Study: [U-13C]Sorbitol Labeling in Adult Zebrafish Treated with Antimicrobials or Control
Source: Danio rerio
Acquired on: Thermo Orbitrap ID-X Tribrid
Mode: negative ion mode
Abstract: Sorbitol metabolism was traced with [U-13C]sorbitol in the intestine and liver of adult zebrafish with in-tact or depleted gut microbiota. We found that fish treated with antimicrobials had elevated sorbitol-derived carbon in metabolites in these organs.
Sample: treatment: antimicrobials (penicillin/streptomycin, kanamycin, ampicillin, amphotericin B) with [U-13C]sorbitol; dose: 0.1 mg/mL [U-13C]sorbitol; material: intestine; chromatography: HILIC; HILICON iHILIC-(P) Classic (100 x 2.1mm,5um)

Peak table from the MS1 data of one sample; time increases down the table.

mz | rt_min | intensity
141.020 | 16.69 | 8.5e3
94.981 | 16.70 | 5.6e4
125.900 | 16.71 | 4.0e4
174.960 | 16.79 | 3.8e4
78.959 | 16.79 | 2.9e4
174.960 | 16.80 | 3.6e4
120.038 | 16.80 | 1.8e4
174.952 | 16.80 | 1.6e4
141.020 | 16.80 | 9.1e3
121.031 | 16.80 | 8.3e3
78.959 | 16.84 | 3.1e4
68.996 | 16.90 | 2.9e4
174.952 | 16.90 | 1.4e4
121.031 | 16.90 | 7.4e3
182.989 | 16.91 | 7.6e4
174.950 | 16.93 | 5.4e3
78.959 | 16.95 | 3.3e4
120.038 | 16.98 | 1.9e4
141.020 | 16.98 | 8.9e3
115.040 | 16.98 | 4.5e3
78.959 | 17.03 | 2.6e4
125.900 | 17.06 | 4.4e4
88.041 | 17.06 | 4.4e3
117.020 | 17.06 | 4.1e3
174.952 | 17.07 | 1.4e4
76.970 | 17.07 | 4.3e3
78.959 | 17.08 | 2.8e4
120.038 | 17.09 | 2.3e4
78.959 | 17.11 | 2.5e4
155.002 | 17.12 | 8.1e4
99.007 | 17.13 | 4.2e3
174.952 | 17.16 | 1.3e4
113.989 | 17.17 | 4.2e3
125.900 | 17.19 | 3.8e4
121.031 | 17.20 | 9.0e3
115.040 | 17.20 | 3.7e3
141.020 | 17.21 | 9.3e3
201.026 | 17.21 | 5.4e3
147.030 | 17.21 | 3.5e3
106.041 | 17.22 | 4.9e3
120.038 | 17.23 | 1.6e4
130.087 | 17.26 | 2.7e4
174.952 | 17.29 | 1.3e4
147.030 | 17.30 | 3.5e3
125.900 | 17.32 | 4.2e4
174.952 | 17.34 | 1.4e4
78.959 | 17.35 | 2.9e4
120.038 | 17.36 | 1.8e4
106.041 | 17.36 | 3.8e3
121.031 | 17.38 | 7.7e3
151.043 | 17.38 | 3.3e3
94.981 | 17.39 | 5.4e4
125.900 | 17.39 | 4.4e4
112.052 | 17.39 | 1.4e4
132.868 | 17.39 | 4.6e3
78.959 | 17.43 | 2.8e4
125.900 | 17.45 | 4.0e4
174.952 | 17.46 | 1.4e4
123.902 | 17.47 | 9.9e4
114.936 | 17.48 | 5.0e4
112.999 | 17.49 | 7.1e3
88.041 | 17.50 | 4.0e3
147.030 | 17.50 | 3.9e3
141.020 | 17.51 | 7.9e3
75.009 | 17.51 | 3.3e3
78.959 | 17.57 | 2.6e4
196.976 | 17.57 | 6.7e3
196.977 | 17.58 | 3.4e3
121.031 | 17.59 | 7.6e3
174.951 | 17.61 | 7.0e3
88.004 | 17.61 | 3.6e3
78.959 | 17.62 | 2.7e4
87.009 | 17.63 | 3.7e3
141.020 | 17.65 | 7.5e3
270.103 | 17.67 | 3.8e3
174.952 | 17.71 | 1.5e4
141.020 | 17.71 | 8.5e3
141.013 | 17.74 | 3.2e3
121.031 | 17.77 | 5.9e3
281.248 | 17.78 | 3.2e3
120.038 | 17.79 | 1.7e4
302.051 | 17.79 | 1.5e4
496.026 | 17.79 | 7.1e3
320.063 | 17.80 | 1.0e5
111.020 | 17.81 | 3.3e3
125.900 | 17.82 | 4.6e4
78.959 | 17.82 | 2.9e4
98.025 | 17.82 | 3.2e3
94.981 | 17.83 | 4.2e4
112.999 | 17.83 | 4.5e3
125.900 | 17.85 | 3.5e4
120.038 | 17.85 | 1.9e4
118.993 | 17.86 | 1.2e4
112.999 | 17.88 | 7.5e3
121.031 | 17.89 | 8.5e3
141.020 | 17.90 | 7.0e3
82.041 | 17.90 | 4.4e3
120.038 | 17.91 | 1.9e4
147.030 | 17.92 | 3.6e3
174.952 | 17.94 | 1.3e4
125.900 | 17.95 | 4.2e4
141.020 | 17.96 | 8.5e3
272.926 | 17.96 | 3.6e3
78.959 | 17.98 | 2.9e4
99.007 | 17.98 | 4.7e3
174.952 | 17.99 | 1.3e4
120.039 | 17.99 | 5.7e3
78.959 | 18.02 | 2.7e4
174.952 | 18.03 | 1.3e4
99.007 | 18.06 | 6.4e3
243.011 | 18.06 | 3.7e3
141.020 | 18.08 | 9.2e3
121.031 | 18.09 | 7.5e3
125.900 | 18.13 | 3.5e4
78.959 | 18.13 | 2.6e4
111.020 | 18.14 | 3.3e3
89.024 | 18.15 | 1.2e5
101.061 | 18.16 | 3.3e3
125.900 | 18.17 | 4.2e4
174.952 | 18.17 | 1.4e4
234.923 | 18.19 | 4.2e3
327.980 | 18.20 | 4.3e3
151.043 | 18.25 | 3.3e3
88.004 | 18.27 | 4.0e3
114.936 | 18.28 | 5.4e4
94.981 | 18.29 | 5.2e4
120.038 | 18.29 | 1.7e4
125.900 | 18.30 | 3.1e4
201.027 | 18.30 | 3.6e3
106.041 | 18.31 | 8.4e3
78.959 | 18.32 | 2.4e4
87.009 | 18.33 | 6.4e3
141.020 | 18.34 | 7.9e3
121.031 | 18.37 | 7.3e3
174.952 | 18.38 | 1.4e4
106.041 | 18.40 | 4.0e3
78.959 | 18.41 | 2.6e4
174.961 | 18.42 | 3.0e4
141.019 | 18.43 | 7.8e3
120.038 | 18.48 | 2.0e4
121.031 | 18.49 | 9.0e3
174.952 | 18.50 | 1.2e4
78.959 | 18.52 | 2.4e4
125.900 | 18.53 | 4.5e4
238.897 | 18.56 | 8.4e3
124.041 | 18.56 | 4.7e3
156.949 | 18.56 | 3.4e3
78.959 | 18.57 | 2.6e4
141.020 | 18.57 | 9.3e3
73.029 | 18.59 | 2.8e4
414.856 | 18.59 | 7.5e3
240.895 | 18.59 | 5.8e3
260.873 | 18.60 | 9.9e3
436.838 | 18.60 | 6.3e3
174.952 | 18.61 | 1.4e4
125.900 | 18.65 | 3.2e4
78.959 | 18.66 | 2.3e4
238.900 | 18.66 | 5.0e3
141.020 | 18.68 | 9.6e3
78.959 | 18.70 | 2.6e4
114.936 | 18.71 | 5.5e4
162.982 | 18.74 | 4.0e4
99.007 | 18.77 | 6.1e3
119.032 | 18.77 | 3.3e3
125.900 | 18.78 | 4.0e4
120.038 | 18.78 | 1.8e4
201.026 | 18.79 | 4.0e3
141.019 | 18.80 | 7.9e3
88.041 | 18.81 | 4.4e3
128.010 | 18.83 | 3.9e3
123.902 | 18.84 | 1.0e5
114.936 | 18.84 | 5.3e4
174.952 | 18.85 | 1.2e4
141.020 | 18.85 | 7.9e3
78.959 | 18.87 | 1.9e4
125.900 | 18.88 | 4.2e4
78.959 | 18.88 | 2.5e4
121.031 | 18.88 | 8.9e3
78.959 | 18.90 | 2.5e4
180.031 | 18.92 | 3.6e3
116.036 | 18.98 | 3.7e3
125.900 | 18.99 | 4.1e4
99.007 | 18.99 | 5.4e3
141.020 | 19.00 | 7.5e3
174.952 | 19.02 | 1.4e4
111.020 | 19.02 | 3.9e3
119.032 | 19.02 | 3.3e3
76.970 | 19.05 | 4.0e3
78.959 | 19.10 | 2.5e4
113.000 | 19.10 | 3.3e3
120.038 | 19.12 | 1.8e4
125.900 | 19.15 | 3.8e4
106.041 | 19.15 | 3.5e3
161.045 | 19.15 | 3.5e3
147.030 | 19.16 | 3.6e3
174.952 | 19.17 | 1.1e4
174.952 | 19.20 | 1.3e4
119.032 | 19.20 | 3.2e3
174.951 | 19.24 | 5.3e3
117.020 | 19.25 | 4.3e3
78.959 | 19.26 | 2.4e4
141.020 | 19.27 | 8.4e3
130.060 | 19.27 | 3.3e3
75.009 | 19.28 | 4.7e3
174.952 | 19.31 | 1.3e4
87.004 | 19.33 | 3.4e3
113.000 | 19.38 | 3.6e3
78.959 | 19.39 | 2.3e4
174.952 | 19.41 | 1.3e4
78.959 | 19.42 | 2.4e4
125.900 | 19.46 | 3.0e4
